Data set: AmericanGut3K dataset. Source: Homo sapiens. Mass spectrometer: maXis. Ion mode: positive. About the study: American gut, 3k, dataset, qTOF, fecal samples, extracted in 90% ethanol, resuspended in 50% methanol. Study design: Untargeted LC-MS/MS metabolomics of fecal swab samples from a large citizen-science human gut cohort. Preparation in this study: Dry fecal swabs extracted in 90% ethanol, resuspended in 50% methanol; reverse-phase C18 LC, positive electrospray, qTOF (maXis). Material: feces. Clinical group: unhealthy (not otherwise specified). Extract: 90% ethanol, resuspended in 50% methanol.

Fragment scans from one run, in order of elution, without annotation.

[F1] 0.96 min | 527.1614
         M/Z    rel. int.
=========================
      83.086           61
     120.080           73
     137.182           70
     159.028          999
     160.030          110
     166.088          140
     173.134           57
     184.099           61
     272.115           72
     275.038           73
     275.076          901
     347.124           70
     387.126           61
     413.075           61

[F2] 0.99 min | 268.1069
         M/Z    rel. int.
=========================
     110.070           26
     117.059           72
     123.054           29
     135.035          106
     138.069           24
     150.092           28
     152.057          999
     153.060          113
     153.097           27
     163.025           24
     166.100           38
     222.969           30
     238.024           26
     249.093           26

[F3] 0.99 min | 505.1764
         M/Z    rel. int.
=========================
     119.034          110
     120.079          127
     125.073          117
     137.046          999
     142.130          192
     152.063          110
     159.025          233
     251.108          106
     252.084          103
     253.086           96
     275.075          137
     464.125           96
     468.199          110
     502.468          120

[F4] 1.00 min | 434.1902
         M/Z    rel. int.
=========================
     120.083           74
     158.029           45
     159.029           50
     169.099           87
     201.068          107
     220.072           38
     221.012           59
     269.118           66
     301.179           46
     309.967           40
     323.154           53
     378.079           46
     387.128           45
     434.186          999

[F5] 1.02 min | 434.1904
         M/Z    rel. int.
=========================
     141.052           82
     152.059           74
     160.076          110
     166.089           80
     169.097          208
     201.069           80
     252.096           64
     257.198          106
     260.141           76
     306.132           94
     328.185           70
     392.177          100
     432.190           64
     434.189          999

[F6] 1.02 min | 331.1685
         M/Z    rel. int.
=========================
     120.083          634
     121.085           38
     131.050           71
     139.089           31
     149.062          100
     166.036           38
     166.087          999
     167.089          133
     195.055           36
     207.000           29
     207.124           50
     210.131           29
     227.093           29
     315.062           32

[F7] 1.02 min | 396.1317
         M/Z    rel. int.
=========================
     149.059           99
     230.106           99
     232.062          129
     246.073          127
     255.996           83
     259.083           99
     272.124          160
     275.073           77
     329.143          105
     330.104           96
     350.112           94
     365.050           91
     378.115          135
     396.128          999

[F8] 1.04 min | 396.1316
         M/Z    rel. int.
=========================
     166.088          113
     194.083           65
     204.061           73
     209.006           75
     216.126           78
     218.086           75
     223.119           80
     247.082           75
     260.087          103
     274.065           83
     274.099          125
     367.055           70
     378.115          156
     396.129          999

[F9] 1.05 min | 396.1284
         M/Z    rel. int.
=========================
     120.081          130
     166.082          193
     219.085           77
     225.077           65
     235.147           71
     245.071           61
     246.926           69
     256.061           61
     278.094           57
     287.084           95
     317.058           67
     332.130           93
     378.104           77
     396.128          999

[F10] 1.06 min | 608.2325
         M/Z    rel. int.
=========================
     138.057          591
     166.083          114
     168.068          318
     182.046          221
     204.094          114
     210.063          131
     287.122          200
     288.094          114
     403.133          999
     404.132          145
     416.155          118
     424.094          145
     488.286          124
     590.220          142

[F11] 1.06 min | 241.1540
         M/Z    rel. int.
=========================
     129.989          166
     134.085          101
     141.100           73
     145.966           94
     153.112           97
     159.101          135
     178.118           90
     191.020          111
     199.000          108
     200.019           87
     205.072           80
     205.134           76
     223.147          278
     241.154          999

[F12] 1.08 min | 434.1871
         M/Z    rel. int.
=========================
     120.084           56
     169.101          210
     198.160           60
     201.072           60
     218.097           98
     266.088           79
     272.139           56
     335.124           73
     374.173           57
     375.145           57
     375.201           73
     392.179          118
     416.168           75
     434.191          999

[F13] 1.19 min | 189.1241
         M/Z    rel. int.
=========================
      86.095           67
      86.114           83
     125.058           59
     131.966           64
     132.103          578
     143.117          999
     160.069           67
     164.041           56
     165.974          115
     171.111          169
     175.118          148
     179.045          134
     182.056           97
     189.120          717

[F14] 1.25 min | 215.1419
         M/Z    rel. int.
=========================
     116.044           18
     116.071          999
     123.048           15
     126.089           14
     126.966           13
     139.050           15
     156.078           24
     157.968           15
     170.065           15
     170.115           18
     190.148           15
     197.095           14
     209.072           18
     215.140          844

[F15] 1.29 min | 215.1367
         M/Z    rel. int.
=========================
     113.011           21
     116.071          999
     117.081           34
     118.071           21
     143.003           23
     151.105           17
     154.017           17
     161.949           23
     176.033           13
     196.030           16
     198.076           14
     200.036           14
     205.042           13
     215.139          425

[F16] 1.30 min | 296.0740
         M/Z    rel. int.
=========================
     119.083           88
     146.052           83
     148.077           75
     180.054           99
     228.125           86
     231.906           99
     233.980           75
     234.126           96
     245.125           78
     262.109          133
     280.121          229
     286.024           96
     294.141           83
     296.078          999

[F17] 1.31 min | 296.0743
         M/Z    rel. int.
=========================
     130.070           42
     180.029           55
     190.133           39
     225.022           69
     228.053           42
     240.101           46
     249.930           46
     250.882           46
     252.274           48
     254.065           41
     262.108           72
     280.114          208
     284.065           46
     296.075          999

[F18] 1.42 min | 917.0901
         M/Z    rel. int.
=========================
     183.850           42
     296.073          999
     297.080          116
     302.982           45
     425.518           45
     425.958           35
     440.901           40
     506.141           38
     600.841           42
     610.094           37
     642.092           32
     700.480           35
     786.779           35
     839.009           40

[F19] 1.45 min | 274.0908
         M/Z    rel. int.
=========================
      81.035           69
     109.031          166
     123.079           58
     125.060          197
     127.037           85
     137.022          197
     141.032           62
     155.036          227
     169.050          312
     179.069           58
     187.057          129
     193.052           62
     215.120           77
     229.069          999

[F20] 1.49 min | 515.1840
         M/Z    rel. int.
=========================
     140.072           76
     209.045          119
     242.102          999
     243.102          162
     244.091           81
     246.942           95
     293.026           90
     296.073          875
     297.072          169
     310.056           81
     341.235           74
     372.052          114
     390.094           78
     492.048           81

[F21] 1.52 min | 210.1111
         M/Z    rel. int.
=========================
      83.039           88
      83.052           85
     110.059          118
     129.054           74
     146.057           80
     147.058          195
     163.077          127
     164.052           68
     182.990           80
     186.969           68
     190.051           71
     203.945          103
     208.153          112
     210.113          999

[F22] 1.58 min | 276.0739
         M/Z    rel. int.
=========================
     117.054          426
     169.047          410
     170.052          999
     171.065          573
     174.906          606
     186.131          475
     220.057          557
     225.145          442
     229.058          590
     230.071          655
     241.079          491
     246.064          770
     258.066          540
     274.126          459

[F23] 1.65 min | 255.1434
         M/Z    rel. int.
=========================
      84.084           86
      97.970           92
      98.039           89
     100.097          107
     120.080           89
     167.117          298
     195.115          731
     196.117          146
     215.029           95
     238.119          999
     239.117          146
     240.126          107
     251.032          128
     255.141          110

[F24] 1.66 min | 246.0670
         M/Z    rel. int.
=========================
      84.081          223
      86.099          112
     132.098          268
     151.117          123
     160.958          112
     168.036          145
     170.069          162
     187.060          251
     202.113          128
     229.120          151
     235.046          112
     237.074          190
     246.068          999

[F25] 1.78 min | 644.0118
         M/Z    rel. int.
=========================
     152.057           90
     190.092           90
     289.073          103
     322.107           83
     376.417          113
     386.939           83
     449.093           87
     451.845          133
     530.993           93
     564.535          193
     577.216          113
     595.373          100
     641.007           87
     644.008          999

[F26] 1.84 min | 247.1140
         M/Z    rel. int.
=========================
     104.055          452
     110.073           70
     116.072          999
     117.078          130
     121.074           73
     124.023           73
     145.029           79
     188.095           73
     189.138           73
     199.112          326
     229.165          104
     230.032           95
     230.092          142
     247.111          828

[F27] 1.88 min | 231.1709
         M/Z    rel. int.
=========================
      86.098          999
      87.101           62
     113.060           26
     118.086           61
     129.100           23
     130.101           25
     143.079           28
     149.087           29
     171.129           24
     184.161           27
     205.037           34
     212.094           26
     213.101           26
     231.169          506

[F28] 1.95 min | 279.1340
         M/Z    rel. int.
=========================
      91.058           45
     112.050           40
     114.055           35
     116.072          999
     117.073          104
     119.052           91
     123.081           28
     130.051           45
     136.076          937
     137.080          172
     152.060           35
     262.112           49
     263.113           49
     279.133          584

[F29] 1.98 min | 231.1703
         M/Z    rel. int.
=========================
      86.098          999
     112.084           60
     118.088           83
     132.102          434
     157.178           69
     158.925           65
     165.102           65
     185.112           77
     185.141           65
     185.165           69
     187.121           75
     220.078           58
     225.099           58
     231.170          730

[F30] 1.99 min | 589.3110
         M/Z    rel. int.
=========================
     118.068           16
     144.079           16
     146.060           99
     159.094           31
     188.014           17
     188.072          636
     189.075           78
     205.063           21
     205.097          999
     206.099          144
     279.134           23
     398.124           16
     556.110           17
     587.233           17

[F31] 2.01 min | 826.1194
         M/Z    rel. int.
=========================
     146.059           27
     188.071          199
     205.096          219
     206.102           49
     267.949           22
     331.957           24
     351.952           24
     393.967           20
     455.980           20
     540.008           66
     558.023           27
     622.029          999
     623.033           95
     624.037           41

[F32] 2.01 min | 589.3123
         M/Z    rel. int.
=========================
     144.087           61
     146.057           64
     159.092           89
     164.960           46
     188.071          628
     189.078          129
     189.117           46
     205.098          999
     213.014           47
     371.978           46
     385.978           47
     392.065           52
     426.047           72
     440.082           46

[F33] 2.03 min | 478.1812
         M/Z    rel. int.
=========================
     118.067           86
     138.071           37
     146.062          258
     170.062           68
     186.968           36
     188.072          877
     189.073          108
     205.097          999
     206.095           98
     274.106           42
     274.179           59
     318.019           39
     445.200           37
     478.185           46

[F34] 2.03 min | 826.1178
         M/Z    rel. int.
=========================
     146.059           71
     188.072          213
     189.086           42
     205.098          243
     206.102           45
     245.940           37
     289.944           37
     290.922           37
     331.954           50
     477.986           38
     540.002           86
     558.010           59
     622.030          999
     623.029          205

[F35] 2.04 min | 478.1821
         M/Z    rel. int.
=========================
     132.083           73
     143.048           43
     144.076           42
     146.060          231
     147.066           39
     170.059           41
     188.071          810
     189.073          152
     205.098          999
     206.098          100
     229.069           42
     274.093           56
     321.118           34
     476.209           35

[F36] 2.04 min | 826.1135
         M/Z    rel. int.
=========================
     188.071          257
     189.077           44
     205.097          333
     206.099           45
     243.943           30
     331.954           24
     352.953           30
     413.971           34
     475.993           26
     540.007           52
     558.011           44
     621.963           44
     622.030          999
     623.031          157

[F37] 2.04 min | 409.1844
         M/Z    rel. int.
=========================
      89.102          100
     143.077           89
     146.061          269
     159.096          127
     173.060           94
     177.026          102
     188.073          827
     189.072          169
     198.139          133
     205.096          999
     213.127          227
     236.086          100
     357.404           86
     407.229          119

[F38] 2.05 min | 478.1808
         M/Z    rel. int.
=========================
     118.066           55
     125.046           33
     143.077           33
     144.081           42
     146.061           93
     148.054           37
     170.062           97
     188.072          818
     189.079          106
     205.097          999
     206.101          150
     220.103           42
     229.071          103
     391.802           32

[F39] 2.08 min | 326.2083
         M/Z    rel. int.
=========================
      86.096          133
     117.075          108
     130.087          235
     137.074          105
     156.952          100
     167.159          116
     180.086          116
     211.144          819
     213.125          999
     214.130          105
     254.845          105
     279.138          105
     323.180          136
     326.206          714

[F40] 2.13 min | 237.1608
         M/Z    rel. int.
=========================
     101.061          245
     136.064           94
     137.110          205
     162.067           82
     180.019           82
     190.055           94
     190.089          213
     200.035           82
     212.760           82
     216.058           84
     218.056          205
     219.124          101
     220.099          101
     237.161          999

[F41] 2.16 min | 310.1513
         M/Z    rel. int.
=========================
     133.070          131
     166.054          118
     169.137          159
     178.075          162
     183.159          121
     191.118          149
     204.100          162
     224.073          149
     246.124          173
     253.069          152
     292.123          124
     292.151          138
     308.175          169
     310.151          999

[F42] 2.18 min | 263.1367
         M/Z    rel. int.
=========================
      86.098          106
     100.077           51
     107.091           32
     120.081           37
     123.062           61
     190.119           43
     201.015           35
     205.136           47
     227.142           67
     245.098           62
     246.114           37
     260.917           43
     261.130          999
     263.136          609

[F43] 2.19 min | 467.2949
         M/Z    rel. int.
=========================
      86.098           70
     116.072          243
     129.086           29
     147.100           31
     150.060           30
     167.050           29
     199.049           30
     229.157          999
     230.155          164
     231.161           50
     236.089           40
     239.128           34
     438.170           29
     465.214           33

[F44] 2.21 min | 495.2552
         M/Z    rel. int.
=========================
     116.070          285
     117.078           41
     185.091           46
     208.094           59
     229.155          999
     230.161          156
     231.171           74
     256.109           44
     266.099           48
     325.037           46
     355.218           46
     430.109           42
     462.147           44
     493.186           65

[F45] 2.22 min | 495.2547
         M/Z    rel. int.
=========================
     116.070          191
     229.153          999
     230.155          117
     236.067           70
     244.134           66
     251.146           60
     278.104           64
     284.988           60
     305.055          111
     316.122           60
     333.127           66
     348.109           72
     372.120           62
     393.130          101

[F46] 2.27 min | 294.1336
         M/Z    rel. int.
=========================
      86.098          661
     120.064           70
     120.082          229
     129.058           84
     145.073           78
     149.050           74
     165.054           66
     182.084          176
     212.111          172
     230.116          313
     246.131           72
     248.126          641
     258.117           66
     294.132          999

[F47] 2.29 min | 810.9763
         M/Z    rel. int.
=========================
     128.072           74
     138.056          418
     168.065          176
     170.082          640
     171.082           76
     186.073           74
     188.094          999
     204.086           98
     218.065          233
     405.150          176
     421.146          138
     422.153           95
     608.233          444
     609.232          147

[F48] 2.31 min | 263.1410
         M/Z    rel. int.
=========================
      86.098          191
      92.017           87
     101.064          133
     102.056           96
     116.070           84
     150.064          122
     156.100          139
     200.098           93
     217.055           96
     217.137           93
     220.113          153
     247.147          148
     247.253          107
     263.137          999

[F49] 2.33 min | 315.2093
         M/Z    rel. int.
=========================
      86.097           46
     114.070           48
     127.077           45
     157.097           67
     166.099           52
     169.134          100
     189.123           68
     197.129          131
     215.139          999
     216.141          134
     263.125           48
     293.996           42
     297.165           51
     315.208          167

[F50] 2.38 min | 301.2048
         M/Z    rel. int.
=========================
      89.061          220
     133.086          223
     134.090           12
     177.112          136
     178.116           11
     195.124           49
     221.138           22
     265.166           12
     283.175          999
     284.178          114
     285.180           31

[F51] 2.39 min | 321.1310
         M/Z    rel. int.
=========================
      99.085           47
     130.073           43
     136.079           59
     157.079           53
     169.085           50
     170.063           46
     203.063           46
     215.138           55
     261.133           59
     262.146           46
     275.138           55
     303.094           59
     319.137          546
     321.130          999

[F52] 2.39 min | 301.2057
         M/Z    rel. int.
=========================
      89.061          210
     133.087          208
     134.090           19
     177.112          159
     178.116           16
     195.122           25
     221.138           15
     239.149           28
     253.158           11
     283.175          999
     284.177           85
     285.182           21
     299.157           25

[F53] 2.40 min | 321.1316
         M/Z    rel. int.
=========================
      84.086           15
      86.099           21
      98.097           15
     114.066           17
     174.111           22
     214.061           19
     217.152           17
     247.106           17
     251.077           31
     261.132           62
     262.137           22
     319.097           31
     319.136          999
     321.131          324

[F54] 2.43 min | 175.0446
         M/Z    rel. int.
=========================
     100.026           18
     104.064           17
     105.121           18
     115.006           21
     117.039           17
     124.029           19
     126.045           58
     133.034           77
     135.051           17
     142.029           17
     146.041          219
     151.027           28
     155.047          182
     175.044          999

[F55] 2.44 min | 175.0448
         M/Z    rel. int.
=========================
      88.993           20
     111.022           43
     115.010           33
     120.026           26
     126.046           28
     133.033           75
     135.052           30
     144.101           25
     145.018           34
     146.008           22
     146.042          250
     155.046          178
     156.050           30
     175.045          999

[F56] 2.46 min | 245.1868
         M/Z    rel. int.
=========================
      82.063           15
      84.082           42
      86.098          999
      87.102          147
     116.074           16
     129.104           30
     132.103          143
     147.108           26
     148.124           15
     189.095           19
     199.180           46
     226.150           15
     227.174           32
     245.185          600

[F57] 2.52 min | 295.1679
         M/Z    rel. int.
=========================
      86.097           64
     119.050           40
     132.095           31
     135.974           34
     136.077          999
     137.079          176
     182.058           35
     195.115           44
     236.127           67
     275.138           32
     276.152           31
     278.138           73
     293.153           34
     295.165          417

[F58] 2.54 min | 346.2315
         M/Z    rel. int.
=========================
      89.061          393
      90.064           25
     133.087          430
     134.089           33
     177.112          170
     178.118           27
     215.134           15
     221.139           49
     239.149           43
     283.175           34
     327.202          999
     328.205          294
     329.207           45
     344.226           47

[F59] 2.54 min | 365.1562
         M/Z    rel. int.
=========================
      86.100           15
     121.065           17
     170.045           16
     185.118           22
     205.104           15
     217.121           25
     270.110           18
     289.088           16
     305.158          118
     306.159           27
     345.145           16
     347.182           18
     363.163          902
     365.158          999

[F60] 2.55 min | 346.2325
         M/Z    rel. int.
=========================
      87.046           16
      89.061          364
      90.064           29
     133.087          416
     134.090           47
     177.113          133
     178.118           21
     221.137           35
     239.146           28
     283.175           26
     327.201          999
     328.205          274
     329.206           30
     344.230           48

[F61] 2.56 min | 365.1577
         M/Z    rel. int.
=========================
     120.080           16
     158.829           13
     217.122           20
     228.111           13
     233.070           10
     245.132           26
     283.938           11
     305.158          157
     306.167           34
     318.030           14
     339.662           11
     347.186           15
     363.163          999
     365.160          164

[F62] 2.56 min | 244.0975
         M/Z    rel. int.
=========================
      84.082           82
      85.088           30
      86.098          999
     102.093           52
     103.053           42
     107.051           31
     125.071           34
     129.103           40
     131.050           35
     132.103          132
     191.061           32
     199.087           31
     199.176           73
     244.096          320

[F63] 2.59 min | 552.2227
         M/Z    rel. int.
=========================
      86.061           41
     115.088           98
     196.041           28
     247.066           30
     302.069           27
     334.095           56
     390.133           37
     422.159          999
     423.161          176
     424.157           61
     534.211          184
     535.209           48
     536.214           22
     552.218           76

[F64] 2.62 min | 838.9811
         M/Z    rel. int.
=========================
     128.071          398
     138.057          302
     150.057          338
     168.068          188
     170.081          999
     188.092          840
     189.091          206
     210.076          245
     218.067          254
     246.101          230
     421.152          182
     463.146          188
     650.243          281
     651.247          182

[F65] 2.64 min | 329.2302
         M/Z    rel. int.
=========================
      89.057          117
     126.055           88
     129.107          120
     177.107           95
     183.149          102
     185.164           93
     211.145          168
     213.154          119
     215.139          999
     216.145          220
     229.156          666
     230.160           90
     327.206          137
     329.227          224

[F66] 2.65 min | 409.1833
         M/Z    rel. int.
=========================
     133.071           14
     136.078           33
     164.076           18
     178.098           14
     185.094           24
     188.072           15
     189.072           15
     201.120           14
     228.144           18
     263.139           20
     319.125           14
     401.255           15
     407.188          198
     409.183          999

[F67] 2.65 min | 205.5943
         M/Z    rel. int.
=========================
     130.059           83
     139.053          463
     144.067           88
     145.018          315
     148.058          200
     151.072           81
     158.159          107
     161.065          718
     163.029          237
     181.037          117
     183.042          166
     183.079          999
     184.079           91
     189.045          156

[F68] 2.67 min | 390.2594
         M/Z    rel. int.
=========================
      89.061          301
      90.066           21
     133.086          365
     134.091           19
     177.113          193
     178.115           17
     221.139           63
     265.166           21
     283.177           22
     327.202           33
     371.227          999
     372.230          219
     373.236           44
     388.254          138

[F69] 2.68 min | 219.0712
         M/Z    rel. int.
=========================
     120.084           31
     126.045           33
     139.053          140
     145.018           37
     146.042          215
     148.057           75
     155.048           63
     159.050           37
     161.066          118
     168.055          189
     177.042           40
     181.062           55
     190.067          296
     219.070          999

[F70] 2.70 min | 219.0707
         M/Z    rel. int.
=========================
     117.042           44
     126.045           49
     133.034           31
     139.052          155
     146.041           97
     152.062           37
     155.047           51
     159.051           74
     161.065          164
     168.055          215
     181.064           72
     189.046           36
     190.069          430
     219.070          999

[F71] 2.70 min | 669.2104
         M/Z    rel. int.
=========================
     103.040          133
     147.065           52
     156.012          351
     157.015           40
     191.092           38
     235.118           62
     271.031          999
     272.035          106
     273.028           69
     279.144           34
     353.181          182
     354.187           38
     399.185          570
     400.189           92

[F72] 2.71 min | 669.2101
         M/Z    rel. int.
=========================
     103.040          169
     116.027           35
     147.065           77
     156.012          480
     191.091           63
     235.117           66
     271.032          999
     272.033          173
     273.029           83
     279.142           32
     323.171           38
     353.181          164
     399.188          755
     400.188          144

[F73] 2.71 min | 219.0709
         M/Z    rel. int.
=========================
     126.045           92
     129.105           36
     135.049           30
     139.052          156
     146.040          204
     148.057           33
     152.062           45
     155.049           45
     159.050          101
     161.065          151
     168.055          251
     181.064           48
     190.068          443
     219.071          999

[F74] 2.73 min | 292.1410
         M/Z    rel. int.
=========================
      86.093           45
     119.038           44
     136.068          103
     148.065           57
     161.073           52
     178.074          299
     187.056           39
     224.078          999
     225.077           75
     236.078          484
     237.070           41
     244.145           41
     283.196           40
     292.138          922

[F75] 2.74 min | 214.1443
         M/Z    rel. int.
=========================
      94.067           52
     100.995           64
     108.044           59
     119.074           52
     124.077          196
     127.097           61
     138.092          222
     150.064           80
     150.133           52
     170.092          132
     178.117           99
     196.069           61
     198.078           76
     214.141          999

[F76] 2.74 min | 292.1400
         M/Z    rel. int.
=========================
     136.062           86
     136.076          101
     137.071           72
     148.062          343
     154.144           72
     190.074          105
     193.137           84
     224.076          666
     225.080          121
     236.078          557
     237.080          152
     274.066           70
     282.056          103
     292.143          999

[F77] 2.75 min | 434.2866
         M/Z    rel. int.
=========================
      89.061          358
     133.087          421
     134.090           33
     177.113          194
     178.116           21
     221.140           63
     265.162           20
     327.201           28
     371.225           35
     415.253          999
     416.258          231
     417.259           46
     432.281          301
     434.283           19

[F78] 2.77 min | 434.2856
         M/Z    rel. int.
=========================
      89.061          299
     133.087          385
     134.091           31
     177.113          188
     178.115           21
     221.137           80
     265.165           29
     309.189           22
     327.200           36
     371.227           33
     415.254          999
     416.257          239
     417.260           55
     432.280          317

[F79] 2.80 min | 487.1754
         M/Z    rel. int.
=========================
     207.043           22
     225.119           17
     239.091           15
     277.091           15
     361.179           14
     411.158           17
     423.230           62
     429.171          374
     430.174           49
     484.154           29
     485.172           24
     485.205           16
     485.231           15
     487.176          999

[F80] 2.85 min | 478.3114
         M/Z    rel. int.
=========================
      89.061          432
      90.065           21
     133.087          451
     134.089           29
     177.113          238
     221.139           63
     265.164           30
     309.192           22
     415.256           29
     459.280          999
     460.284          215
     461.287           44
     476.307          463
     478.312           32

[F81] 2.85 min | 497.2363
         M/Z    rel. int.
=========================
     120.085           14
     133.086           23
     186.121           14
     205.014           15
     230.068           16
     267.121           24
     268.139           17
     351.096           17
     356.838           16
     406.174           19
     494.219           20
     495.206           47
     495.248          182
     497.235          999

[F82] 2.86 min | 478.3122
         M/Z    rel. int.
=========================
      87.045           30
      89.061          444
     131.071           27
     133.087          466
     177.112          226
     221.139           80
     265.163           35
     371.229           40
     415.252           33
     459.279          999
     460.284          229
     461.284           67
     476.307          535
     478.316           37

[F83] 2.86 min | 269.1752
         M/Z    rel. int.
=========================
      84.083          101
      93.071          104
     120.083           53
     133.091           59
     137.061           65
     145.101           59
     149.097           66
     156.011           56
     179.113           63
     197.113          104
     198.119           88
     223.144           83
     233.157          109
     269.175          999

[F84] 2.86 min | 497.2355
         M/Z    rel. int.
=========================
     143.121           15
     195.872           21
     208.098           17
     310.170           21
     363.161           15
     407.180           17
     434.175           15
     437.237          110
     438.243           32
     477.233           18
     494.215           18
     495.140           24
     495.240          999
     497.237          930

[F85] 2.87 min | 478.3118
         M/Z    rel. int.
=========================
      89.061          394
     133.086          409
     134.090           46
     177.113          230
     178.117           30
     221.139           86
     265.166           49
     327.199           23
     415.251           32
     459.281          999
     460.284          263
     461.289           56
     476.307          590
     478.317           47

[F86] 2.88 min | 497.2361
         M/Z    rel. int.
=========================
     437.235          113
     438.240           19
     495.157           16
     495.242          999
     497.238          164

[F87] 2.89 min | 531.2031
         M/Z    rel. int.
=========================
     159.094           15
     321.115           17
     341.115           18
     357.159           16
     371.169           30
     411.103           15
     455.189           17
     473.194          428
     474.201          122
     475.201           26
     487.223           35
     528.196           20
     529.171           19
     531.202          999

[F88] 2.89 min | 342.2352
         M/Z    rel. int.
=========================
      86.100          275
      89.063           92
     162.020           85
     193.079           92
     211.145          221
     222.133          123
     229.112          108
     229.155          999
     252.098           92
     319.162          136
     323.163           95
     325.171           95
     335.677           87
     340.164           85

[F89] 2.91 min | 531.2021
         M/Z    rel. int.
=========================
     195.064           15
     207.049           17
     243.116           23
     271.110           27
     299.103           22
     433.198           13
     473.197          361
     474.200           80
     475.202           19
     487.228           17
     511.198           16
     514.232           14
     529.206           11
     531.202          999

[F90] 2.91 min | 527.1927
         M/Z    rel. int.
=========================
     189.045           16
     203.060           16
     213.124           18
     233.069           20
     247.089           18
     251.078           21
     271.107           20
     277.094           26
     467.182           53
     468.182           17
     473.196          142
     525.190          999
     525.292           32
     527.193          133

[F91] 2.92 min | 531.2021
         M/Z    rel. int.
=========================
     213.122           15
     233.059           21
     243.110           16
     287.146           19
     299.099           23
     396.149           17
     441.230           21
     473.198          311
     474.195           50
     475.209           18
     511.200           25
     514.244           14
     528.289           30
     531.202          999
